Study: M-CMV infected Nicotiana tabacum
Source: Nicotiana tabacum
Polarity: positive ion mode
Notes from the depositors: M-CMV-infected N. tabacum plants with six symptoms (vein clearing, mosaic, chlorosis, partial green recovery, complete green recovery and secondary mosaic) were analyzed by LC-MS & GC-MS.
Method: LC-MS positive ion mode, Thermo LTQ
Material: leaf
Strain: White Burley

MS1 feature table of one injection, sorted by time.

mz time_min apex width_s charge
701.4 0.56 3.4e4 2 -
557.0 0.56 3.3e4 7 -
678.9 0.56 3.2e4 4 -
859.8 0.56 2.9e4 4 -
439.0 0.56 2.7e4 6 -
346.5 0.56 2.7e4 2 -
818.8 0.56 2.7e4 3 -
526.9 0.56 2.6e4 4 -
469.1 0.56 2.6e4 4 -
857.9 0.56 2.5e4 6 -
660.7 0.56 2.5e4 2 -
428.4 0.56 2.4e4 4 -
671.2 0.56 2.4e4 5 -
274.8 0.56 2.3e4 3 -
362.0 0.56 2.3e4 5 -
473.8 0.56 2.2e4 4 -
865.8 0.56 2.1e4 4 -
495.9 0.56 2.1e4 4 -
331.0 0.56 2.0e4 4 -
625.0 0.56 2.0e4 3 -
608.1 0.56 2.0e4 3 -
272.5 0.56 1.9e4 3 -
795.8 0.56 1.9e4 4 -
498.0 0.56 1.9e4 4 -
415.6 0.56 1.9e4 4 -
749.8 0.56 1.9e4 4 -
856.4 0.56 1.9e4 3 -
467.8 0.56 1.8e4 3 -
735.6 0.56 1.8e4 5 -
824.0 0.56 1.7e4 7 -
378.7 0.56 1.7e4 3 -
705.2 0.56 1.6e4 2 -
984.9 0.56 1.6e4 3 -
739.6 0.56 1.6e4 5 -
942.8 0.56 1.5e4 3 -
396.6 0.56 1.5e4 3 -
829.6 0.56 1.5e4 6 -
669.4 0.56 1.4e4 4 -
838.0 0.56 1.4e4 4 -
765.5 0.56 1.4e4 6 -
636.0 0.56 1.4e4 6 -
177.0 0.57 6.7e4 4 -
160.9 0.57 4.4e4 4 -
403.7 0.57 4.2e4 5 -
645.0 0.57 3.6e4 2 1
254.1 0.57 3.5e4 2 -
205.9 0.57 3.2e4 4 -
745.0 0.57 2.8e4 2 -
638.9 0.57 2.7e4 5 -
574.2 0.57 2.6e4 6 -
557.9 0.57 2.6e4 4 -
418.6 0.57 2.5e4 2 -
567.5 0.57 2.4e4 4 -
427.1 0.57 2.3e4 4 -
552.8 0.57 2.2e4 6 -
392.8 0.57 2.1e4 2 -
596.3 0.57 2.0e4 3 -
271.2 0.57 1.9e4 2 -
612.2 0.57 1.8e4 5 -
965.6 0.57 1.8e4 2 -
715.2 0.57 1.4e4 5 -
348.6 0.58 6.7e4 5 -
501.0 0.58 3.4e4 4 1
440.1 0.58 2.5e4 5 -
559.2 0.58 2.5e4 2 -
481.9 0.58 2.2e4 6 -
863.0 0.58 1.8e4 6 -
770.9 0.58 1.7e4 5 -
736.8 0.58 1.7e4 4 -
723.6 0.58 1.6e4 2 -
350.6 0.58 2.7e4 3 -
601.0 0.58 2.1e4 2 -
561.1 0.58 1.9e4 5 -
915.7 0.58 1.4e4 3 -
738.4 0.59 1.5e4 6 -
750.9 0.59 1.4e4 3 -
722.3 0.59 1.4e4 3 -
724.8 0.59 1.4e4 5 -
186.9 0.60 5.6e4 3 -
284.8 0.60 4.1e4 3 -
298.7 0.60 3.2e4 4 -
564.9 0.60 1.8e4 6 -
300.0 0.60 1.3e4 3 -
351.0 0.60 4.8e4 3 1
239.0 0.60 4.5e4 3 -
602.9 0.60 4.3e4 2 1
451.0 0.60 4.1e4 3 -
434.8 0.60 3.9e4 2 -
687.1 0.60 3.0e4 7 -
300.8 0.60 2.9e4 3 -
325.1 0.60 2.6e4 3 -
550.9 0.60 2.4e4 3 -
436.9 0.60 2.2e4 4 -
860.3 0.60 2.0e4 5 -
820.9 0.60 1.9e4 3 -
735.0 0.60 1.8e4 3 -
664.8 0.60 1.8e4 5 -
638.0 0.60 1.6e4 2 -
890.8 0.60 1.4e4 4 1
653.0 0.60 1.4e4 2 -
